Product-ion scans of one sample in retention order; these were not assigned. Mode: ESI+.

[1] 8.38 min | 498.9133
222.1831 173
226.9522 999
227.9493 194
267.1583 204
277.8978 156
289.8781 211
340.3492 204
416.0944 169
431.1759 152
439.2260 156
453.3731 145
459.0564 176
465.1999 142
496.8359 183

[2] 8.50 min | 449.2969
158.9578 220
177.1216 129
266.8942 142
307.1573 196
329.2350 139
337.1652 166
341.2373 149
373.2705 146
381.2921 999
382.2864 132
389.1896 190
415.2047 149
429.2965 149
447.3956 152

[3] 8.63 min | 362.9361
149.0201 356
158.9671 999
159.0016 521
159.1121 435
160.9802 156
210.7703 243
219.0970 521
226.9511 634
251.1289 356
300.8913 582
319.3591 165
342.3090 269
361.2473 660
361.3315 365

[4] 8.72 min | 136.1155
91.0606 106
93.0656 108
105.0616 86
106.0661 272
107.0683 115
107.0889 70
108.0787 83
109.0876 83
120.0795 546
121.0877 999
121.1281 100
122.0925 224
134.0967 222
136.1117 256

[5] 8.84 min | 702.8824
128.9562 153
193.0879 158
226.9530 999
294.9389 305
333.2852 199
343.2113 164
362.9286 268
399.2703 153
420.2573 158
430.9194 155
504.7897 158
519.3898 167
629.7488 150
630.8231 153

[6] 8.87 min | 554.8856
146.0877 999
197.9691 922
252.0853 876
280.8816 769
336.9320 861
339.9821 784
352.7972 784
363.1973 692
415.8792 845
417.8458 953
430.2832 692
448.8081 707
449.0822 876
467.8046 722

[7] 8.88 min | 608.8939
135.0008 121
158.9689 169
200.9514 999
201.9581 126
213.1084 169
248.1605 134
249.1804 123
310.9015 112
379.9219 142
433.1700 134
452.8626 150
499.3586 123
569.1823 115
576.3743 134

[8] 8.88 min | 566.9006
158.9662 310
161.0156 154
176.9871 185
191.1792 154
226.9512 999
297.1232 174
301.1400 202
301.2057 140
313.2819 165
362.9472 154
532.3835 168
532.9025 256
564.3264 159
565.3481 179

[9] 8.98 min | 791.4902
179.0736 643
200.9575 616
311.9331 588
330.3047 684
331.2204 602
399.2376 643
472.9006 999
491.3358 684
518.2872 643
608.8533 657
628.7990 629
652.1270 616
711.8812 616
762.8447 848

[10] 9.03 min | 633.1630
158.9658 109
226.9492 999
227.9564 100
244.1193 103
294.9343 96
301.1352 87
361.2376 90
363.2186 92
379.8351 105
471.7928 94
580.7712 111
631.3360 90
631.3860 111
631.5060 96

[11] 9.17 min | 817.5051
90.9957 507
123.0782 404
158.9607 999
197.9765 436
200.9548 428
207.1416 579
226.9541 420
270.9829 381
515.2701 531
516.2511 500
543.2905 579
544.3122 389
575.8413 436
645.3486 579

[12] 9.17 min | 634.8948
158.9643 598
186.1377 150
199.1459 245
215.1838 150
226.9516 999
228.9609 130
267.2221 150
299.1490 139
346.7955 130
362.8618 132
362.9274 148
509.3228 137
511.3054 137
633.1369 163

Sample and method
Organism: Acropora yongei
Mass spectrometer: maXis
This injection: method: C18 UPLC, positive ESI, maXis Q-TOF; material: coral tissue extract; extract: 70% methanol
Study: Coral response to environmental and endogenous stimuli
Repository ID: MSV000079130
